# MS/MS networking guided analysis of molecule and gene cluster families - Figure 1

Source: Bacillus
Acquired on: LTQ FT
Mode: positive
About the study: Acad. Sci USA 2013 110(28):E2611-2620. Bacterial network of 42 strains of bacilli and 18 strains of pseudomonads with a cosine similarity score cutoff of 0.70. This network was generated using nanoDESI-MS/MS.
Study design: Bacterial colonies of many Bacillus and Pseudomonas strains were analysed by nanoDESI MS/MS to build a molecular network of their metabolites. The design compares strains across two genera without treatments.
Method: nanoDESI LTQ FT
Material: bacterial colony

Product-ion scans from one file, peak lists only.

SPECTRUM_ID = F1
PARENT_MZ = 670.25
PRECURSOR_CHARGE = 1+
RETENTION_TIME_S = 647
m/z, RelativeIntensity %
347.186, 34
442.342, 9
504.366, 9
507.274, 17
508.316, 11
509.230, 100
524.354, 12
527.273, 13
538.457, 10
539.378, 8
541.337, 14
542.364, 12
550.322, 9
552.305, 11
554.479, 12
555.355, 11
556.506, 16
557.458, 10
562.212, 8
569.260, 9
579.548, 13
588.153, 9
594.672, 9
604.184, 9
611.501, 9
625.318, 15
626.339, 21
633.632, 9
634.470, 11
642.602, 8
648.798, 11
651.390, 74
652.345, 82
653.402, 31
660.180, 31
661.164, 27
END

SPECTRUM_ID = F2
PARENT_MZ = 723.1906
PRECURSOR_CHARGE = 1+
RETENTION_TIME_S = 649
m/z, RelativeIntensity %
380.902, 11
382.163, 19
383.154, 9
482.386, 18
483.337, 10
578.239, 11
579.326, 10
592.383, 9
593.311, 10
594.292, 9
595.404, 15
596.388, 18
597.315, 12
605.221, 11
608.264, 9
609.343, 16
610.495, 21
611.460, 12
612.367, 8
635.477, 8
650.592, 10
662.536, 8
664.332, 11
667.440, 11
680.493, 23
681.430, 27
682.570, 11
688.378, 10
689.360, 14
690.480, 9
706.322, 81
707.353, 100
708.409, 45
714.915, 12
715.662, 31
716.449, 10
END

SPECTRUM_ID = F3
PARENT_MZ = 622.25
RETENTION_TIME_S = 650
m/z, RelativeIntensity %
299.202, 7
430.271, 8
456.300, 10
457.325, 7
458.281, 8
459.325, 13
473.248, 7
474.378, 8
475.380, 7
489.339, 9
490.224, 17
491.220, 10
492.275, 22
493.282, 15
494.305, 8
501.366, 7
504.380, 8
506.305, 19
507.211, 8
508.232, 21
534.340, 8
546.921, 9
556.489, 7
559.242, 9
561.536, 7
563.484, 11
577.316, 30
578.247, 17
579.233, 8
585.567, 16
586.380, 14
603.255, 92
604.289, 100
605.314, 24
612.008, 53
613.110, 12
END

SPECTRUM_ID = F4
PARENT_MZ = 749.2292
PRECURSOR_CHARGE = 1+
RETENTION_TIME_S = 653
m/z, RelativeIntensity %
406.657, 20
407.286, 10
472.303, 9
504.377, 9
544.052, 8
586.571, 10
617.283, 10
619.355, 10
629.784, 11
633.453, 16
635.357, 19
647.403, 11
661.120, 14
675.735, 10
676.469, 12
677.652, 9
684.193, 11
687.740, 9
688.966, 14
690.077, 14
690.938, 10
696.950, 14
703.363, 20
704.345, 14
705.418, 16
706.391, 9
712.533, 8
714.461, 10
719.374, 14
720.376, 14
730.330, 71
731.416, 100
732.440, 28
733.375, 8
739.025, 12
740.080, 14
END

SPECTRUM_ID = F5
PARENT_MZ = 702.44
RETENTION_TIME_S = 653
m/z, RelativeIntensity %
328.407, 12
359.235, 12
472.411, 8
473.402, 11
526.443, 10
527.282, 20
537.291, 11
546.464, 9
554.425, 15
555.460, 12
570.227, 17
571.359, 15
572.253, 14
573.296, 19
581.239, 8
582.406, 11
586.395, 20
587.417, 16
588.529, 13
612.055, 11
640.502, 11
641.433, 14
643.479, 10
644.550, 9
657.408, 32
658.398, 26
659.475, 15
665.179, 13
666.435, 15
679.522, 9
683.333, 95
684.355, 100
685.366, 42
686.551, 12
692.184, 44
693.095, 26
END

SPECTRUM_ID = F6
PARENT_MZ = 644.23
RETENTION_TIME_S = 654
m/z, RelativeIntensity %
281.225, 32
299.320, 16
301.240, 15
367.260, 80
368.301, 13
385.184, 65
386.268, 15
453.219, 86
454.243, 19
471.225, 72
472.250, 18
478.154, 13
497.287, 18
512.320, 14
513.338, 19
514.327, 21
515.371, 20
527.383, 15
528.429, 22
529.547, 13
530.424, 17
539.285, 86
540.245, 16
557.266, 70
558.351, 14
599.357, 21
600.200, 16
601.396, 12
608.494, 13
625.323, 91
626.339, 100
627.243, 62
628.255, 16
634.297, 24
634.925, 28
635.737, 22
END

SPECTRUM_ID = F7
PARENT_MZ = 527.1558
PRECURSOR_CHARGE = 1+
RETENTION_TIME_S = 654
m/z, RelativeIntensity %
185.155, 5
302.222, 13
303.289, 5
306.229, 6
347.168, 44
348.180, 89
349.195, 21
365.116, 55
366.213, 100
367.229, 30
368.280, 6
381.373, 5
383.349, 6
397.256, 6
399.361, 7
408.221, 7
413.268, 5
414.160, 11
415.278, 8
416.414, 6
431.253, 7
454.160, 6
467.346, 11
468.222, 68
469.227, 19
470.287, 7
484.279, 6
495.506, 6
510.245, 56
511.233, 41
512.323, 17
513.303, 6
516.325, 6
518.788, 8
519.917, 29
521.099, 7
END

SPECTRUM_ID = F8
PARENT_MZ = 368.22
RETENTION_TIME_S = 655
m/z, RelativeIntensity %
132.146, 11
140.105, 6
156.193, 24
181.200, 11
188.146, 5
203.114, 21
204.067, 19
205.123, 22
206.254, 6
209.065, 9
210.153, 8
228.971, 7
235.235, 5
237.168, 12
251.242, 5
252.210, 6
254.197, 8
296.190, 6
305.181, 7
306.312, 12
307.221, 35
308.227, 7
309.806, 8
322.362, 8
323.402, 6
324.227, 8
331.244, 6
332.376, 9
349.194, 100
350.235, 65
351.113, 26
352.158, 6
358.213, 32
359.048, 48
360.038, 15
361.373, 11
END

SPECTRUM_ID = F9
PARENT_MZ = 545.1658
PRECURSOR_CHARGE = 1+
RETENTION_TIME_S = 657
m/z, RelativeIntensity %
299.235, 12
365.167, 92
374.097, 15
395.189, 13
397.215, 18
398.291, 19
399.301, 14
412.437, 13
413.278, 24
414.305, 20
415.273, 14
416.340, 18
417.404, 17
426.298, 19
429.282, 14
430.502, 21
431.396, 17
432.322, 16
433.287, 15
434.328, 13
447.497, 11
456.229, 12
500.239, 17
501.321, 20
502.185, 19
508.478, 12
509.443, 17
510.417, 13
525.613, 12
526.545, 60
527.375, 100
528.428, 68
529.292, 20
535.143, 74
536.067, 43
536.914, 17
END

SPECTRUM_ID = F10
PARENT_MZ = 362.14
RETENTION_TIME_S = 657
m/z, RelativeIntensity %
140.068, 16
147.158, 49
157.139, 7
187.136, 6
197.203, 14
205.186, 6
214.117, 17
215.212, 18
216.118, 10
217.238, 6
228.262, 13
229.112, 14
230.163, 21
232.207, 6
233.286, 8
243.242, 9
245.138, 10
248.182, 15
256.235, 7
262.271, 9
272.260, 54
273.288, 7
281.015, 22
287.174, 6
296.300, 11
302.160, 7
317.260, 14
326.253, 25
331.215, 7
343.215, 100
344.222, 98
345.214, 29
346.044, 11
351.379, 6
352.375, 33
355.314, 6
END

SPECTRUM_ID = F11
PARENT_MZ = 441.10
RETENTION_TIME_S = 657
m/z, RelativeIntensity %
211.187, 17
213.173, 16
215.233, 11
229.224, 18
230.199, 29
231.173, 14
270.289, 23
294.186, 19
309.203, 17
310.295, 13
312.294, 15
323.249, 12
325.389, 11
327.359, 35
328.264, 23
329.330, 15
341.178, 12
351.246, 15
380.282, 12
381.190, 17
382.163, 12
383.080, 15
384.117, 13
396.340, 17
397.316, 22
398.268, 16
405.285, 19
419.176, 13
422.214, 80
423.202, 100
424.198, 38
425.180, 13
431.085, 80
431.772, 29
432.489, 49
433.491, 13
END

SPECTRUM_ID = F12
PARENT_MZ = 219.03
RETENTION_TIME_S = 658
m/z, RelativeIntensity %
70.095, 3
84.085, 11
90.108, 4
119.980, 5
129.112, 28
130.175, 4
155.148, 4
158.205, 4
175.164, 37
182.199, 7
200.157, 51
201.121, 100
202.251, 5
205.241, 3
209.119, 6
210.110, 10
END

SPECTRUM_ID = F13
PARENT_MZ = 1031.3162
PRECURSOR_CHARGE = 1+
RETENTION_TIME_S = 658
m/z, RelativeIntensity %
347.352, 13
527.327, 35
528.299, 41
590.880, 9
632.462, 17
689.622, 22
701.665, 10
702.290, 9
708.396, 22
728.618, 11
747.773, 12
784.906, 9
814.018, 10
851.408, 11
852.256, 11
869.551, 15
870.352, 18
874.114, 17
893.947, 13
913.464, 9
915.200, 9
918.248, 9
933.497, 9
952.725, 10
970.329, 18
972.248, 100
973.420, 14
983.201, 9
988.657, 18
1002.490, 9
1005.176, 10
1011.182, 9
1014.813, 81
1015.661, 21
1016.578, 31
1023.108, 10
END

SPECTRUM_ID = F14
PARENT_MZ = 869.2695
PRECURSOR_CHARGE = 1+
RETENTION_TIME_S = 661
m/z, RelativeIntensity %
525.347, 18
527.274, 14
654.589, 8
684.485, 11
688.233, 27
689.285, 12
705.365, 11
706.299, 31
707.188, 11
709.420, 12
722.086, 12
734.951, 8
738.589, 9
739.575, 12
740.450, 8
751.448, 8
753.440, 21
778.477, 9
792.695, 10
797.806, 9
807.344, 12
808.306, 68
809.363, 33
810.386, 14
822.655, 12
823.490, 22
824.528, 27
825.634, 10
848.427, 8
849.529, 52
850.440, 100
851.268, 41
851.890, 31
852.682, 20
858.776, 24
859.406, 10
END

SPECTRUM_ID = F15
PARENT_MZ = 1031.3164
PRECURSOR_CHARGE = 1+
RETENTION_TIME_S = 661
m/z, RelativeIntensity %
527.227, 9
688.370, 5
705.262, 9
706.259, 19
707.410, 5
802.333, 2
849.453, 3
850.333, 10
851.526, 8
867.200, 10
868.369, 49
869.318, 11
870.317, 2
902.656, 3
910.249, 7
911.365, 2
916.795, 3
969.577, 18
970.315, 100
971.273, 30
972.360, 5
986.431, 2
988.992, 2
995.713, 2
1000.532, 5
1001.258, 2
1012.383, 19
1013.592, 9
1014.509, 2
END

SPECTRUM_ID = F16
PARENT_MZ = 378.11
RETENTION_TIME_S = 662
m/z, RelativeIntensity %
129.055, 12
130.148, 9
197.229, 14
213.218, 15
229.273, 14
230.160, 17
231.177, 11
245.169, 17
246.190, 10
247.221, 13
262.181, 16
263.201, 15
287.053, 10
288.254, 10
289.207, 12
296.120, 10
305.242, 9
317.276, 10
318.241, 11
321.216, 10
328.933, 11
332.271, 18
333.202, 20
334.168, 17
335.228, 9
341.238, 16
342.329, 13
343.187, 14
345.187, 39
358.361, 9
359.214, 98
360.244, 100
361.200, 37
362.240, 11
370.331, 12
371.669, 16
END

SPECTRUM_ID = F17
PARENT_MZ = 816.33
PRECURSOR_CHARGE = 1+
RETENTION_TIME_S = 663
m/z, RelativeIntensity %
281.191, 19
453.218, 23
513.246, 15
539.403, 36
540.195, 27
557.149, 25
557.951, 17
626.477, 21
629.435, 20
643.322, 21
644.209, 16
670.377, 28
671.236, 38
677.913, 16
683.121, 17
684.270, 17
685.126, 19
686.273, 16
689.599, 18
697.221, 16
701.365, 19
702.373, 18
711.112, 24
712.284, 27
729.401, 29
730.483, 16
755.484, 17
771.292, 32
772.431, 25
773.423, 17
780.494, 17
781.321, 18
797.333, 70
798.452, 100
799.436, 67
800.412, 30
END

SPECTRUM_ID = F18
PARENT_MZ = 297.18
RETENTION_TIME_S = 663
m/z, RelativeIntensity %
110.059, 8
129.133, 8
130.162, 8
136.110, 45
156.085, 14
164.134, 13
165.188, 9
167.173, 12
182.130, 11
183.011, 11
186.182, 9
206.259, 11
208.240, 10
223.261, 12
225.141, 9
226.194, 8
235.268, 8
237.059, 100
238.117, 14
249.169, 9
250.306, 19
251.131, 20
252.207, 15
253.293, 17
254.100, 10
260.088, 17
261.130, 17
266.229, 12
268.328, 11
278.226, 73
279.187, 77
280.193, 43
281.310, 11
288.317, 56
289.225, 32
290.711, 13
END

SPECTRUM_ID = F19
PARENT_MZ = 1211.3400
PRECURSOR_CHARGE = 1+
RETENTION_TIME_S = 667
m/z, RelativeIntensity %
665.245, 14
706.197, 22
727.438, 16
781.958, 16
813.948, 14
833.658, 14
841.333, 15
869.391, 14
899.394, 14
908.236, 15
916.659, 16
952.523, 14
982.699, 17
996.142, 17
1056.825, 15
1071.437, 18
1080.634, 34
1097.689, 18
1115.171, 14
1123.264, 15
1133.635, 14
1142.497, 16
1149.121, 28
1152.661, 18
1157.501, 32
1158.203, 14
1166.234, 22
1167.673, 24
1174.328, 15
1187.290, 26
1189.363, 21
1191.594, 95
1192.484, 100
1193.551, 38
1194.587, 25
1197.762, 17
END

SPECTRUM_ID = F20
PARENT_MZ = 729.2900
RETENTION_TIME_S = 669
m/z, RelativeIntensity %
281.168, 32
367.204, 47
385.211, 41
453.293, 79
454.390, 11
471.278, 65
485.332, 10
527.248, 29
539.294, 69
557.269, 61
558.390, 12
581.340, 13
582.439, 18
598.460, 12
599.461, 14
600.337, 15
601.294, 14
608.200, 13
609.331, 15
613.403, 16
614.390, 17
615.418, 13
625.352, 88
626.370, 11
643.219, 76
684.302, 19
685.352, 23
692.322, 13
693.291, 19
698.341, 12
709.794, 11
710.403, 62
711.391, 100
712.388, 31
719.197, 22
720.079, 19
END

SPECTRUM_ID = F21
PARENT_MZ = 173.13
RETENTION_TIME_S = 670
m/z, RelativeIntensity %
72.087, 8
88.108, 6
105.117, 5
112.118, 4
113.124, 12
114.054, 12
116.155, 34
121.837, 2
126.114, 22
127.139, 22
128.134, 20
131.145, 9
142.096, 3
143.881, 7
149.050, 4
154.143, 30
155.085, 100
156.101, 25
158.164, 4
END

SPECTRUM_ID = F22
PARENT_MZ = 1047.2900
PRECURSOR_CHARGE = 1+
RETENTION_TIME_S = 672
m/z, RelativeIntensity %
440.367, 19
543.079, 39
588.512, 15
662.199, 14
689.420, 18
737.099, 14
755.537, 15
787.465, 18
817.590, 15
843.521, 16
851.345, 19
867.400, 14
875.564, 18
900.344, 15
915.433, 16
916.192, 18
917.379, 16
926.097, 42
928.373, 13
932.351, 34
958.550, 16
981.059, 14
986.382, 29
988.641, 21
994.208, 17
1002.187, 17
1003.230, 21
1010.544, 32
1016.485, 15
1017.568, 14
1018.682, 24
1024.902, 14
1028.239, 63
1028.864, 28
1029.562, 100
1030.433, 50
END

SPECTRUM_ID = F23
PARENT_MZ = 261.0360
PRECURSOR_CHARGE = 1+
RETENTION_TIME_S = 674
m/z, RelativeIntensity %
116.083, 67
118.153, 26
130.173, 12
146.184, 6
147.057, 10
148.143, 11
150.181, 9
156.144, 7
157.096, 10
166.205, 14
173.183, 24
187.150, 6
188.026, 5
195.138, 7
199.177, 17
203.202, 20
205.221, 9
206.195, 5
216.176, 16
217.170, 26
218.163, 8
219.254, 21
220.231, 11
221.233, 6
226.151, 11
227.140, 10
238.971, 11
240.952, 5
241.796, 4
244.215, 100
245.179, 83
246.171, 48
247.239, 22
251.231, 6
253.138, 33
253.865, 45
END

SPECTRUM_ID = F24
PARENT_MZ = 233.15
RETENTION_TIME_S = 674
m/z, RelativeIntensity %
87.074, 5
118.096, 3
129.120, 4
132.152, 6
133.163, 7
157.191, 9
158.159, 3
172.192, 5
173.113, 9
186.224, 10
187.172, 30
189.142, 4
190.125, 3
197.095, 4
198.120, 4
202.139, 2
202.963, 2
204.131, 3
205.045, 2
212.077, 9
215.178, 100
216.266, 18
226.793, 2
END

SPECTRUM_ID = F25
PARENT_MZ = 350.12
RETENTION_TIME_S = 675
m/z, RelativeIntensity %
129.133, 8
185.018, 11
203.215, 7
216.248, 7
217.266, 7
219.041, 7
221.203, 9
230.173, 42
231.137, 9
232.111, 11
233.161, 9
235.201, 9
252.302, 13
259.143, 8
260.225, 14
270.167, 12
274.159, 6
275.288, 7
287.309, 12
288.183, 23
289.196, 12
290.138, 28
291.097, 8
303.362, 9
304.180, 14
305.193, 17
306.220, 19
311.081, 8
314.245, 28
319.124, 8
320.334, 11
331.259, 42
332.170, 100
333.162, 26
343.021, 9
344.112, 9
END

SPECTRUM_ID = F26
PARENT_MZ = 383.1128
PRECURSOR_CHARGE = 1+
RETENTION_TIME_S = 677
m/z, RelativeIntensity %
140.170, 4
156.117, 9
166.212, 5
173.213, 8
203.074, 100
211.144, 6
213.206, 5
215.126, 5
220.132, 5
237.169, 6
251.166, 14
252.152, 10
265.309, 4
268.237, 8
269.180, 9
270.157, 12
272.336, 18
293.242, 8
294.229, 9
302.693, 6
308.357, 6
323.211, 4
324.380, 8
325.242, 5
337.195, 8
338.367, 6
339.418, 9
346.712, 4
355.348, 4
358.960, 5
364.272, 47
365.185, 37
366.278, 16
373.042, 32
373.985, 28
374.777, 7
END

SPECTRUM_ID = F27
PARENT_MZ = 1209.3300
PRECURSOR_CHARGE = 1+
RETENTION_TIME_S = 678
m/z, RelativeIntensity %
512.318, 11
556.436, 14
625.521, 15
663.750, 11
705.252, 79
728.315, 12
802.386, 11
854.302, 16
893.274, 22
907.833, 25
950.789, 12
954.943, 20
979.500, 11
993.913, 23
1020.605, 19
1022.512, 13
1073.371, 13
1080.038, 17
1088.214, 12
1098.730, 11
1100.561, 26
1117.731, 18
1120.752, 12
1124.459, 10
1130.928, 18
1134.474, 20
1148.111, 21
1163.666, 21
1164.667, 17
1165.750, 16
1171.155, 16
1176.431, 11
1189.586, 100
1190.540, 91
1191.602, 36
1192.811, 26
END

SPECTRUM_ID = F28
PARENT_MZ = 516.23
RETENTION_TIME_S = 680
m/z, RelativeIntensity %
175.201, 10
272.275, 18
288.309, 19
301.248, 19
353.299, 49
365.161, 74
366.098, 11
368.283, 16
369.266, 14
370.334, 12
383.466, 14
384.313, 19
385.290, 24
386.311, 10
387.317, 21
388.340, 13
399.302, 13
403.330, 19
417.391, 17
425.286, 14
426.197, 19
434.149, 27
434.950, 25
458.329, 11
471.265, 17
480.359, 13
481.296, 12
482.351, 11
485.443, 11
497.332, 81
498.395, 100
499.368, 54
500.417, 15
506.112, 60
507.146, 47
507.907, 17
END

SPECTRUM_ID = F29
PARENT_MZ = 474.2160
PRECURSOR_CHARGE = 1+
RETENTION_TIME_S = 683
m/z, RelativeIntensity %
175.220, 8
211.185, 8
228.259, 11
244.233, 16
245.157, 22
246.219, 18
247.300, 9
261.301, 13
262.179, 10
263.223, 14
270.198, 10
303.183, 7
325.264, 7
327.251, 10
328.338, 9
341.287, 9
342.209, 14
343.195, 20
345.286, 22
357.314, 14
360.407, 19
361.294, 13
362.220, 8
391.232, 9
429.372, 12
430.346, 7
438.317, 12
439.322, 13
455.299, 58
456.301, 100
457.283, 32
458.353, 9
461.039, 9
464.190, 16
465.144, 32
466.001, 15
END

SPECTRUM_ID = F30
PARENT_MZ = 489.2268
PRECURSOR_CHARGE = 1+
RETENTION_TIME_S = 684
m/z, RelativeIntensity %
229.285, 27
242.230, 14
243.256, 10
244.266, 12
245.247, 13
247.217, 13
258.292, 13
259.275, 13
261.234, 22
262.188, 15
263.242, 16
276.257, 16
322.992, 13
326.234, 20
343.317, 10
357.257, 28
358.216, 15
359.215, 10
360.299, 13
371.290, 16
373.177, 13
374.323, 26
375.299, 15
376.391, 23
383.365, 11
399.252, 14
443.801, 11
453.296, 15
454.279, 15
470.217, 96
471.315, 100
472.219, 49
473.274, 15
479.105, 50
480.142, 57
481.044, 22
END

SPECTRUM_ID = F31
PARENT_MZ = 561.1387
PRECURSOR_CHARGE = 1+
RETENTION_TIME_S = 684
m/z, RelativeIntensity %
309.305, 9
395.304, 11
396.362, 13
398.282, 9
413.227, 17
414.207, 20
415.265, 9
427.372, 10
428.453, 12
429.317, 10
430.358, 10
432.340, 19
433.353, 10
441.202, 16
443.272, 9
444.340, 12
445.521, 22
446.493, 16
448.324, 9
471.302, 21
489.334, 10
497.309, 9
516.329, 16
517.381, 10
524.530, 16
525.311, 18
526.416, 13
531.086, 12
538.411, 9
540.364, 9
542.272, 92
543.327, 100
544.367, 42
550.941, 16
551.677, 40
552.376, 30
END

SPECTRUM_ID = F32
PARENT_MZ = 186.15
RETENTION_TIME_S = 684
m/z, RelativeIntensity %
86.112, 5
113.133, 5
122.087, 6
141.183, 8
142.153, 12
143.160, 3
148.981, 2
150.102, 3
153.844, 3
155.189, 4
157.201, 11
158.160, 5
159.148, 3
167.105, 27
168.097, 65
169.189, 100
END

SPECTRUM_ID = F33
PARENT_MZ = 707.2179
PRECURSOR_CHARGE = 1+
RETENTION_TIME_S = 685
m/z, RelativeIntensity %
365.125, 100
366.163, 94
367.257, 15
528.344, 5
543.237, 4
545.458, 4
561.373, 5
563.328, 4
576.508, 5
578.281, 5
579.426, 6
580.455, 6
581.487, 4
588.423, 5
592.275, 5
593.272, 5
594.363, 6
595.370, 4
596.437, 4
647.431, 4
648.365, 5
649.346, 5
663.306, 5
664.318, 8
665.428, 5
672.447, 6
681.723, 5
686.529, 4
689.515, 13
690.484, 30
691.408, 29
692.433, 13
693.440, 5
698.638, 7
699.653, 10
700.473, 4
END

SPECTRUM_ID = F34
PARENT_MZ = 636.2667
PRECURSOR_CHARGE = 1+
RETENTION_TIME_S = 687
m/z, RelativeIntensity %
325.204, 30
407.449, 9
455.239, 11
470.377, 12
471.378, 9
474.198, 10
484.326, 11
487.118, 11
488.184, 9
489.312, 16
503.286, 9
504.374, 13
505.304, 11
506.289, 19
507.352, 16
508.364, 16
520.209, 17
521.261, 17
522.357, 16
564.560, 13
575.203, 9
590.502, 14
591.314, 19
592.419, 22
593.486, 9
599.412, 12
600.358, 14
601.458, 11
612.332, 11
617.274, 77
618.285, 100
619.334, 45
620.394, 9
626.096, 35
627.137, 47
628.170, 13
END

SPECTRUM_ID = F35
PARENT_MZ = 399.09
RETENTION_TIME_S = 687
m/z, RelativeIntensity %
156.133, 13
176.172, 75
177.176, 11
187.202, 10
215.227, 22
229.150, 79
250.282, 100
251.269, 29
264.216, 11
265.160, 16
267.146, 44
268.294, 26
269.287, 11
283.198, 11
284.240, 11
285.149, 15
286.183, 65
298.254, 52
299.260, 9
309.372, 14
311.290, 9
336.285, 11
338.397, 12
339.222, 13
354.208, 14
355.269, 16
361.978, 11
363.183, 14
380.281, 91
381.291, 71
382.223, 29
387.089, 10
389.186, 42
390.046, 58
390.826, 22
391.789, 9
END

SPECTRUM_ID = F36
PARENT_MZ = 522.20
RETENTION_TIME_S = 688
m/z, RelativeIntensity %
178.001, 15
179.179, 12
180.141, 19
276.160, 11
299.252, 11
357.281, 15
359.287, 11
375.273, 14
390.189, 9
392.127, 12
393.134, 14
394.185, 13
404.299, 11
405.327, 11
406.351, 13
407.392, 12
458.470, 9
461.162, 17
462.458, 9
464.007, 17
465.679, 9
468.319, 10
476.486, 11
477.340, 13
478.289, 20
479.362, 14
485.368, 20
486.433, 21
487.400, 10
503.281, 80
504.348, 100
505.391, 31
506.272, 11
512.112, 68
513.051, 36
513.990, 32
END

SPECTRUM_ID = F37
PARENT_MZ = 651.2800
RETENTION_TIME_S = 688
m/z, RelativeIntensity %
307.993, 8
488.428, 15
503.234, 10
504.379, 15
509.554, 14
518.336, 9
520.329, 9
521.225, 12
522.433, 33
523.408, 7
530.474, 9
535.323, 32
536.315, 21
537.354, 16
538.454, 8
545.371, 9
563.868, 9
584.516, 8
585.992, 17
588.201, 8
591.614, 10
596.571, 11
600.910, 9
605.700, 9
606.547, 19
607.477, 17
614.350, 14
615.453, 11
616.456, 8
631.704, 8
632.358, 95
633.370, 100
634.509, 31
640.738, 24
641.615, 45
642.347, 16
END

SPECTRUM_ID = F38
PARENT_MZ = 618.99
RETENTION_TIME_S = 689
m/z, RelativeIntensity %
351.305, 10
390.336, 11
461.202, 8
462.299, 10
468.332, 12
471.378, 13
472.366, 10
486.208, 10
487.303, 15
489.334, 18
490.359, 12
502.781, 8
503.470, 26
504.540, 16
505.270, 11
514.614, 11
520.458, 10
531.780, 10
545.136, 9
547.443, 11
557.440, 9
558.505, 15
559.321, 26
560.436, 17
574.224, 32
575.286, 25
576.299, 13
577.197, 17
582.295, 14
588.727, 12
590.398, 9
600.292, 100
601.344, 66
602.279, 25
603.198, 9
609.426, 32
END

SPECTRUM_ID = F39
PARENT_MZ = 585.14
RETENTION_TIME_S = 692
m/z, RelativeIntensity %
241.178, 8
242.156, 15
341.205, 17
357.289, 9
422.334, 13
437.277, 13
438.382, 14
452.417, 13
453.339, 17
454.360, 10
456.332, 29
457.289, 15
464.893, 8
469.318, 15
470.375, 21
471.289, 21
472.316, 21
484.507, 9
485.418, 8
498.545, 10
513.458, 9
523.452, 8
525.361, 10
526.715, 15
527.389, 35
540.280, 18
541.284, 19
548.419, 12
549.424, 11
554.295, 8
561.929, 8
566.369, 80
567.380, 100
568.436, 27
575.180, 43
576.048, 36
END

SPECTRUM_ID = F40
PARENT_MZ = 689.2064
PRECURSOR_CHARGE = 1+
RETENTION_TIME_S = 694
m/z, RelativeIntensity %
347.169, 30
348.198, 30
349.251, 7
365.145, 25
366.259, 17
367.253, 6
467.237, 5
468.261, 6
509.229, 35
510.288, 74
511.353, 18
512.188, 4
527.195, 43
528.208, 100
529.257, 27
530.239, 5
543.368, 5
558.696, 4
561.364, 4
570.212, 10
571.256, 4
576.404, 4
578.141, 4
629.165, 9
630.281, 71
631.299, 18
646.493, 5
647.507, 3
648.331, 4
671.536, 10
672.368, 39
673.434, 27
674.386, 11
680.779, 11
681.647, 3
682.572, 4
END
